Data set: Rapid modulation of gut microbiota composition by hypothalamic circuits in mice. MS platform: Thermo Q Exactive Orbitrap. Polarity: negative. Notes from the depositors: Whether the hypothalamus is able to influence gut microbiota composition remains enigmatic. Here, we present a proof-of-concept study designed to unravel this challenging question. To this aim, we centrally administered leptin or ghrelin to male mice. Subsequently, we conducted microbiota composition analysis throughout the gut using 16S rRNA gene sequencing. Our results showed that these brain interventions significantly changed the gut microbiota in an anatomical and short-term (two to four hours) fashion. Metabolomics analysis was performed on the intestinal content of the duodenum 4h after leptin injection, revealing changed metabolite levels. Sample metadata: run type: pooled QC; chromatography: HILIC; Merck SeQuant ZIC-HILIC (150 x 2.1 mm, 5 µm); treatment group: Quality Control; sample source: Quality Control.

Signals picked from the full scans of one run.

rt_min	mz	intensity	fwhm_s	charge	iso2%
19.35	126.9372	1.1e6	538	-	-
19.46	61.9883	6.0e6	42	-	-
19.57	93.0086	2.4e6	90	-	-
19.62	91.0044	2.3e8	35	-	-
19.94	189.8589	3.2e6	87	1	1
19.94	160.8431	2.6e6	93	-	-
19.94	214.8806	2.1e6	84	1	33
20.00	162.8402	2.4e6	103	-	-
20.16	61.9883	5.9e6	39	-	-
20.27	91.0044	2.3e8	32	-	-
20.32	146.9672	7.5e6	225	-	-
20.43	91.0044	2.4e8	19	1	-
20.59	174.9570	2.5e6	42	1	-
20.80	61.9883	5.6e6	19	-	-
20.96	92.0076	5.6e6	32	-	-
20.96	160.8431	2.7e6	45	-	-
20.96	162.8402	2.6e6	36	-	-
21.18	91.0044	2.4e8	10	1	1
21.29	91.0044	2.1e8	13	1	1
21.39	160.8431	2.9e6	151	-	-
21.39	162.8402	2.8e6	26	-	-
21.45	89.0251	3.2e6	241	-	-
21.87	61.9883	5.9e6	61	-	-
22.03	91.0044	2.3e8	51	-	-
22.20	93.0086	2.3e6	100	-	-
22.46	91.0043	2.3e8	29	1	-
22.63	91.0044	2.3e8	42	-	-
22.68	216.8773	1.0e6	106	-	-
22.68	190.9293	9.6e5	588	1	-
22.95	91.0044	2.3e8	29	-	-
23.75	243.8993	2.0e6	103	-	-
23.96	61.9883	6.2e6	39	-	-
24.12	91.0043	2.3e8	26	1	-
24.45	160.8431	2.4e6	19	-	-
24.45	126.9372	1.1e6	312	-	-
24.61	91.0043	2.2e8	26	1	1
24.61	146.9672	8.9e6	45	-	-
24.77	92.0076	5.3e6	38	-	-
24.87	61.9883	6.2e6	32	-	-
25.09	91.0044	2.3e8	48	-	-
